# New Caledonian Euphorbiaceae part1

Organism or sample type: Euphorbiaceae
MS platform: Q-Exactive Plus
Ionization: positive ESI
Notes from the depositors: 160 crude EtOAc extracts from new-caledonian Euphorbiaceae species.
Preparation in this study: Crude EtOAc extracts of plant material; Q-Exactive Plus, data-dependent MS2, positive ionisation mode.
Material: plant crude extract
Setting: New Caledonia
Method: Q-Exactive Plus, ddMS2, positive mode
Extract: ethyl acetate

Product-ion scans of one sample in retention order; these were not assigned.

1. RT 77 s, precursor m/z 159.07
55.9351 80
70.9584 5
72.9377 12
73.9455 7
88.9688 15
89.9403 6
90.9481 20
97.0079 9
106.9922 15
107.9507 16
113.9639 10
114.9717 13
125.0026 25
125.9610 14
128.9508 100
135.9452 55
146.9612 39
153.9557 24

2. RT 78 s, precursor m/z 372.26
61.0111 5
62.0487 4
63.0334 4
89.0601 100
133.0855 39
223.8899 10
225.8857 11
290.7352 6
294.9550 48

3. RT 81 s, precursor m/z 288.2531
62.0607 13
69.0704 9
85.0651 6
102.0916 100
202.1800 22
288.2531 45

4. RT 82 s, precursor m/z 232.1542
55.0549 5
96.0809 4
101.0602 4
114.0915 100
115.0948 4
132.1019 19
214.1437 28

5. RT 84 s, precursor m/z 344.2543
89.0601 7
96.0812 6
114.0915 100
131.1179 18
227.1752 35
228.1594 13
244.2019 13
326.2435 16
327.2255 11

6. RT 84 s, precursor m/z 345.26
96.0812 6
114.0915 100
115.0948 12
131.1179 16
227.1754 30
228.1592 10
228.1789 7
229.1615 4
244.2017 11
245.2054 4
326.2432 13
327.2276 6
328.2294 5

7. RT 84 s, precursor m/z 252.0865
61.0112 4
204.0294 13
219.0522 16
222.0395 100
223.0424 8
237.0630 69
238.0667 5
252.0864 59

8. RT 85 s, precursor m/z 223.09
55.9351 8
61.0114 7
62.0191 100
71.9298 15
72.9378 8
90.9481 11
105.9174 6
118.9250 9
134.9564 4
136.9355 5
150.9511 6
151.9590 5
155.9744 6
177.9566 5
178.9462 7
206.1176 10

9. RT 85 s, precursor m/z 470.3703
96.0811 20
113.1076 7
114.0915 100
131.1179 19
209.1647 48
226.1913 20
227.1752 86
228.1594 11
228.1792 8
244.2017 50
322.2485 37
339.2754 14
340.2588 44
357.2857 54
435.3323 8
452.3591 22
453.3432 28
470.3701 59

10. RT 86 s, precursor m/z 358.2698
96.0810 8
114.0915 100
131.1181 6
132.1018 8
209.1651 8
227.1753 36
228.1591 51
245.1858 21
322.2493 4
340.2583 10
341.2426 12
358.2697 16

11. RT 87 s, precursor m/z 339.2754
69.0704 1
96.0811 11
113.1077 3
114.0915 27
131.1177 2
209.1648 8
226.1910 4
227.1751 13
322.2491 2
339.2753 100

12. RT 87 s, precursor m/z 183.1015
93.0702 26
95.0859 28
97.0652 29
99.0444 100
113.9639 31
114.9482 21
119.0856 19
123.0805 56
125.0598 80
127.0754 22
132.9586 30
137.0961 47
147.0803 17
155.1066 20
155.9746 47
165.0911 40
177.9559 24
183.1018 32

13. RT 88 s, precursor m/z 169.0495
81.0340 5
95.0496 5
109.0287 100
123.0440 4
126.0312 14
134.9197 6
141.0546 31

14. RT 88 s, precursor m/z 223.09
55.9352 10
61.0113 10
62.0191 100
71.9299 17
72.9376 8
90.9481 13
105.9172 7
118.9250 8
134.9562 4
136.9355 5
150.9507 6
151.9590 9
155.9748 7
177.9567 6
178.9459 7
196.9561 7
206.1172 10

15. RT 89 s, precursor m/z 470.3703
96.0814 21
113.1077 7
114.0916 100
131.1181 24
209.1647 44
214.8006 6
226.1913 12
227.1752 79
228.1599 7
244.2020 45
322.2491 31
339.2761 12
340.2575 50
357.2858 55
452.3603 13
453.3427 13
470.3745 38

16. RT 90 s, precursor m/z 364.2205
346.2101 96
347.2112 9
364.2206 100

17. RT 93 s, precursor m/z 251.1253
64.0276 13
64.0313 38
73.0474 4
91.0580 19
190.9237 5
251.1249 100

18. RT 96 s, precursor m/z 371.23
89.0601 50
114.0915 100
131.1176 9
133.0859 10
227.1752 53
228.1592 18

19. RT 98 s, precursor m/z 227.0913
64.9570 5
64.9605 7
73.0289 48
114.0914 13
123.0441 9
140.0468 44
142.9503 4
155.0703 35
165.0069 4
167.0034 18
181.0494 100
209.0811 15

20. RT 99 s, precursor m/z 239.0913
119.0490 5
147.0439 10
151.0752 15
164.0466 11
179.0702 100
180.0736 9
192.0415 23
193.0494 27
207.0652 24
208.0726 24

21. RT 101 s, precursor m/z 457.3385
96.0810 11
114.0915 100
131.1179 13
209.1647 9
226.1911 8
227.1750 43
228.1593 21
244.2014 19
327.2282 8
340.2597 15
341.2447 4
357.2854 7
439.3282 17
440.3134 7

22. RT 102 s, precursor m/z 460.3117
63.9074 7
63.9111 24
89.0601 100
133.0859 37

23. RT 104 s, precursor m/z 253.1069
193.0861 5
206.0579 10
207.0651 75
221.0813 5
222.0885 100
223.0925 6

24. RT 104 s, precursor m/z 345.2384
96.0810 7
114.0915 100
132.1020 15
227.1753 9
228.1592 57
245.1856 16
327.2274 24

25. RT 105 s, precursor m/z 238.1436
192.1382 13
192.9623 5
220.1332 100
221.1364 12
238.1434 33

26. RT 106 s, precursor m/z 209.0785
134.9198 10
149.0595 5
167.9530 5
168.9164 4
184.9693 10
185.9277 40
185.9645 26
186.9278 15
203.9383 100
204.9370 4
209.0788 45

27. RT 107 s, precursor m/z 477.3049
459.2937 85
460.2961 17
477.3040 100

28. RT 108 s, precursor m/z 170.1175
55.0549 52
57.0705 18
67.0548 30
72.0449 44
79.0547 38
81.0703 20
83.0859 85
86.0605 14
89.0713 54
93.0701 23
97.1015 100
107.0858 80
124.1121 35
125.0961 87
135.0803 33
142.1226 26
152.1067 13
170.1176 28

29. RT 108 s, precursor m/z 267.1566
73.0473 7
79.0217 4
91.0577 7
125.0591 4
144.9468 5
208.0916 5
220.8833 5
249.1463 4
267.1570 100

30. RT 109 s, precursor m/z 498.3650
96.0811 4
114.0915 100
131.1178 6
209.1649 6
226.1914 6
227.1752 17
228.1592 11
244.2019 9
340.2574 5
357.2871 5

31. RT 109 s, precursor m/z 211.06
94.0655 6
95.0496 11
119.0605 6
122.0361 2
137.0232 5
140.0467 2
150.0309 6
153.0182 6
167.0337 5
168.0415 8
178.0263 11
181.0137 9
183.0286 5
195.0917 2
196.0366 52
197.0392 4
211.0600 100

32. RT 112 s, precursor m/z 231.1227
55.0549 14
57.0341 13
69.0705 13
83.0860 100
84.0893 5
111.0806 37
129.0910 4
139.0754 6
157.0856 18
175.0965 16
231.1225 5

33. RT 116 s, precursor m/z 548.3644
89.0601 100
133.0860 34

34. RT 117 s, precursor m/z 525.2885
63.9827 5
63.9864 11
81.9756 1
193.0276 1
490.4958 1
510.0229 1
525.2881 100

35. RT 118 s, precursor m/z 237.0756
55.9351 25
121.0646 12
149.0595 32
162.0308 15
176.0466 12
177.0543 31
179.0338 36
183.9120 29
194.0571 67
201.9224 18
204.0417 15
205.0492 16
207.0286 98
209.0807 44
213.9225 42
222.0521 100
223.0575 15
237.0755 42

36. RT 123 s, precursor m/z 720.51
124.9213 1
215.9756 1
380.2499 1
469.7069 1
475.3264 1
493.3334 1
606.4143 1
607.4214 1
626.7946 1
630.9658 1
720.5070 100

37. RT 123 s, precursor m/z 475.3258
61.9943 1
129.8304 1
163.8313 1
288.7372 1
475.3255 100

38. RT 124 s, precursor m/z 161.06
103.0545 4
105.0702 14
118.0415 11
133.0648 100
134.0681 7
161.0596 8

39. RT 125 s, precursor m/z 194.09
105.0702 7
133.0648 100
134.0681 18
161.0596 35
162.0630 8

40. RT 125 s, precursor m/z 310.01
114.0915 57
149.0597 47
177.0544 100
208.9898 47
224.9844 63
232.9896 45
234.9684 31
235.9760 24
236.9837 28
239.0000 72
242.9940 36
248.9840 63
251.0004 75
251.9714 34
252.9778 29
256.0028 26
266.9952 96
285.0066 32

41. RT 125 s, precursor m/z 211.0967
63.9894 8
91.0546 11
107.0492 7
109.0652 7
119.0491 14
121.0649 34
123.0807 8
125.0599 7
133.0648 24
137.0596 7
149.0597 22
151.0754 24
161.0594 10
165.0908 19
167.0702 100
168.0737 13
181.0859 22
193.0859 6

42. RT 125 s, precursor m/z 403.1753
133.0647 22
161.0596 31
167.0702 100
173.0597 29
181.0860 28
187.0761 7
193.0859 14
199.0752 33
205.0858 19
206.0549 64
221.1172 7
231.1014 47
315.0866 14
330.1096 39
331.1129 7
342.1100 6
343.1169 22
357.1326 30

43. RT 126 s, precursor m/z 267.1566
73.0472 1
91.0580 2
99.0445 1
191.0337 2
209.0451 2
219.0283 8
234.0529 2
237.0161 2
237.0391 27
248.1635 7
252.0627 8
267.1565 100

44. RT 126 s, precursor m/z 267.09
91.0577 5
191.0336 5
207.0648 7
209.0441 8
219.0287 34
220.0342 5
234.0526 12
237.0392 100
238.0430 11
248.1633 8
252.0623 34
267.0871 12

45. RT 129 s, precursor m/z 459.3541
64.9560 11
114.0915 100
227.1751 11
228.1593 38
229.1620 6
245.1849 12
341.2425 16

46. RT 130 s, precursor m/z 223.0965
103.0546 21
105.0702 7
107.0494 18
131.0492 24
133.0649 6
135.0805 19
145.0648 6
148.0518 19
163.0753 100
164.0788 9
176.0468 6
191.0703 46
192.0767 9
223.0963 6

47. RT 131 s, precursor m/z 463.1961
114.0914 52
137.0599 27
151.0748 9
163.0751 50
175.0754 73
182.0568 24
189.0909 10
191.0700 73
197.0807 100
201.0912 24
211.0972 23
231.0645 10
235.0962 30
246.0885 31
249.1117 26
261.1122 82
375.1080 69
390.1279 9

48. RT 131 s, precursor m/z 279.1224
149.0230 24
159.0805 16
174.0674 11
175.0750 25
186.0675 59
187.0753 26
189.0908 29
191.1065 39
201.0909 100
203.0712 10
208.0727 11
215.0698 16
217.0857 24
219.0659 15
219.1014 16
234.0884 52
235.0945 14
267.0186 10

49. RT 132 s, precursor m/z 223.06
103.0546 24
105.0702 6
107.0495 20
131.0492 24
133.0649 5
135.0805 17
145.0649 5
148.0518 17
163.0753 100
164.0788 8
176.0469 6
190.0262 5
191.0703 49
192.0767 8
223.0603 11

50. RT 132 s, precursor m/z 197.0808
57.0342 10
79.0547 18
81.0705 17
90.9482 11
91.0546 8
105.0339 13
107.0494 8
109.0651 100
136.0519 11
137.0597 71
151.0753 42
154.0624 30
167.0341 11
174.9848 8
179.0705 7
182.0574 97
183.0605 7
197.0807 31

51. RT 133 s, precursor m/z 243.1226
84.9603 10
109.0650 26
114.0914 16
133.0648 5
137.0599 37
151.0753 14
154.0627 10
165.0910 19
167.0701 5
182.0579 22
183.0644 11
195.0652 21
197.0808 100
210.0887 77
211.0911 5
225.1112 6
227.1763 9

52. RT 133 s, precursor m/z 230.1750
112.1123 32
130.1227 38
174.1124 100
175.1159 6
230.1751 8

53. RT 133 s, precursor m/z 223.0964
62.0191 11
103.0545 19
105.0702 7
107.0494 18
131.0491 26
133.0646 6
135.0803 20
145.0647 5
148.0518 19
163.0752 100
164.0786 8
176.0464 5
190.0259 6
191.0701 47
192.0762 10
208.0369 5
223.0954 6

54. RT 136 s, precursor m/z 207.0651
91.0547 34
119.0493 74
132.0207 5
146.0361 6
147.0440 90
148.0473 6
157.0395 6
160.0155 29
162.0312 6
164.0467 15
175.0389 100
176.0432 10
178.0259 9
179.0701 29
184.9691 13
192.0417 31
193.0483 7
207.0651 36

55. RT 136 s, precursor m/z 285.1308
64.0129 84
97.0654 5
114.0915 100
115.0954 8
207.0665 9
224.9277 9
229.0914 22
247.1031 10
285.1313 66

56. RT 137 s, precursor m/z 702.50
701.4937 100
702.4966 90

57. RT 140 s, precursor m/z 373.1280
105.0701 22
106.0416 14
121.0650 13
131.0492 14
133.0648 64
147.0439 16
149.0235 12
149.0596 95
153.0545 20
161.0596 34
163.0389 13
163.0755 7
165.0546 18
177.0546 100
178.0617 20
181.0495 7
193.0495 21
215.0702 11

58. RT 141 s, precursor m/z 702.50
64.0851 3
702.4966 100

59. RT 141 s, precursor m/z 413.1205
67.9651 5
113.1083 5
114.0916 57
217.0470 100
228.1598 8
338.8409 4

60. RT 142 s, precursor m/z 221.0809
105.0702 9
118.0415 7
133.0648 100
134.0681 7
146.0361 9
160.0518 9
161.0597 16
162.0675 18
163.0388 21
174.0311 8
178.0624 56
189.0547 9
191.0338 20
193.0859 77
194.0893 7
206.0574 29
207.0649 20
221.0808 33

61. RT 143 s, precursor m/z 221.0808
105.0702 8
118.0415 9
133.0648 100
134.0681 16
146.0362 9
160.0519 9
161.0597 14
162.0675 19
163.0389 25
174.0312 10
178.0624 58
179.0658 11
191.0339 19
193.0859 72
194.0893 16
206.0574 25
207.0633 12
221.0808 25

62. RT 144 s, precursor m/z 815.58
64.0090 6
64.0125 1
439.8043 1
448.6672 1
815.5809 100

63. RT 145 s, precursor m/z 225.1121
109.0651 4
133.0648 6
137.0598 11
163.0389 11
165.0910 18
177.0544 5
195.0653 28
197.0809 11
210.0887 100
211.0921 9
225.1122 10

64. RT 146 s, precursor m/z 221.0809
105.0702 7
118.0415 7
133.0647 100
134.0679 9
146.0360 9
160.0515 12
161.0596 18
162.0673 19
163.0386 23
174.0313 8
178.0622 57
189.0545 6
191.0336 18
193.0857 71
194.0891 8
206.0572 36
207.0636 7
221.0805 34

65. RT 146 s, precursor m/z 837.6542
63.9355 25
96.0810 20
114.0915 91
209.1647 88
226.1908 19
228.1591 50
322.2485 100
339.2753 26
341.2431 49
435.3319 59
452.3584 26
454.3277 22
548.4166 37
661.5020 30
679.5131 13
774.5856 30
792.5942 63
793.5967 22

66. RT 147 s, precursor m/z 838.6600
96.0810 18
114.0914 100
209.1647 72
226.1913 19
228.1591 48
322.2481 68
323.2542 19
339.2747 21
341.2426 37
435.3323 46
452.3597 17
548.4181 26
549.4199 15
661.5028 15
774.5858 18
775.5870 17
792.5953 33
793.5981 28

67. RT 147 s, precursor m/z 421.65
69.0704 5
96.0811 10
114.0915 100
115.0948 6
209.1646 13
226.1910 5
227.1752 5
228.1592 11
322.2483 7

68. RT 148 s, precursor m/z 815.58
64.0051 5
64.0089 3
64.0115 1
81.0249 1
158.1365 1
249.0951 1
588.0062 1
815.5804 100

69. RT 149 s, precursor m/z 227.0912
67.0548 18
69.0705 25
79.0547 48
81.0704 31
93.0703 50
95.0859 20
107.0858 19
121.1013 100
135.1168 22
139.0753 33
139.1116 22
145.1011 18
163.1115 16
167.0701 27
169.0494 15
184.0729 12
197.0444 77
212.0678 67

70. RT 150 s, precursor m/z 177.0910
91.0545 4
117.0701 11
121.0649 20
128.9510 2
131.0491 2
145.0649 6
146.0725 50
147.0803 7
149.0596 2
149.0960 4
162.0674 9
177.0909 100

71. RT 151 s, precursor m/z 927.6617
927.6617 100

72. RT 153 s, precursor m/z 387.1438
107.0494 22
114.0915 36
153.0544 75
167.0702 63
187.0752 20
203.0701 29
205.0858 14
217.0859 30
257.0810 15
277.0856 17
291.1013 14
301.0704 100
309.1112 18
316.0940 99
317.0982 16
329.1013 30
337.1063 15
354.1102 14

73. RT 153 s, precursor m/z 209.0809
55.0186 26
103.0545 10
121.0650 4
131.0492 12
135.0804 5
148.0518 15
149.0598 36
150.0631 7
163.0753 100
164.0786 22
176.0468 8
177.0545 27
178.0585 7
191.0702 21
192.0736 5
209.0807 4

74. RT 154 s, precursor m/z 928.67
927.6613 91
928.6646 100
